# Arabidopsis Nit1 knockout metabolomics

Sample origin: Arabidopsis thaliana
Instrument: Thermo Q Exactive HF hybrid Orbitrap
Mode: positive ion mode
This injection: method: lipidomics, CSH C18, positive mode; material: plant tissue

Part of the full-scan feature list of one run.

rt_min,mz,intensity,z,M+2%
2.65,828.4411,8.4e5,1,7
2.65,757.4512,5.1e5,-,-
2.68,778.5116,4.2e6,1,13
2.68,599.4320,1.5e6,-,-
2.68,581.4212,1.1e6,1,-
2.68,806.5427,9.4e5,1,-
2.68,429.3482,5.9e5,1,-
2.69,761.4848,1.1e6,1,12
2.70,163.1331,1.5e6,-,-
2.71,282.2221,1.7e6,1,-
2.71,496.4214,5.4e5,1,-
2.72,452.3952,5.8e5,1,-
2.72,302.1450,5.5e5,-,-
2.74,790.5240,4.9e5,1,27
2.75,654.4353,3.2e6,1,10
2.75,676.4175,9.7e5,1,5
2.78,623.4082,2.4e6,-,-
2.78,379.2825,1.4e6,1,-
2.78,646.4846,9.4e5,1,-
2.79,973.5511,5.8e5,1,29
2.79,678.4720,5.4e5,1,-
2.80,324.2174,4.1e6,1,-
2.81,783.4670,2.9e6,1,-
2.81,778.5120,1.0e6,1,-
2.82,599.4104,5.4e6,1,-
2.83,408.3091,4.3e6,1,4
2.83,226.1805,3.9e6,1,-
2.83,748.4773,3.5e6,1,11
2.83,270.2432,2.4e6,1,-
2.83,163.1331,1.4e6,-,-
2.83,770.4594,1.0e6,1,14
2.83,244.1912,8.6e5,-,-
2.83,473.4322,6.6e5,1,-
2.83,227.2121,6.6e5,-,-
2.83,208.1701,6.2e5,-,-
2.83,792.4415,5.8e5,1,-
2.83,430.3645,5.4e5,1,-
2.84,301.1414,3.0e6,-,-
2.84,156.1134,6.7e5,1,-
2.84,1060.0975,6.4e5,-,-
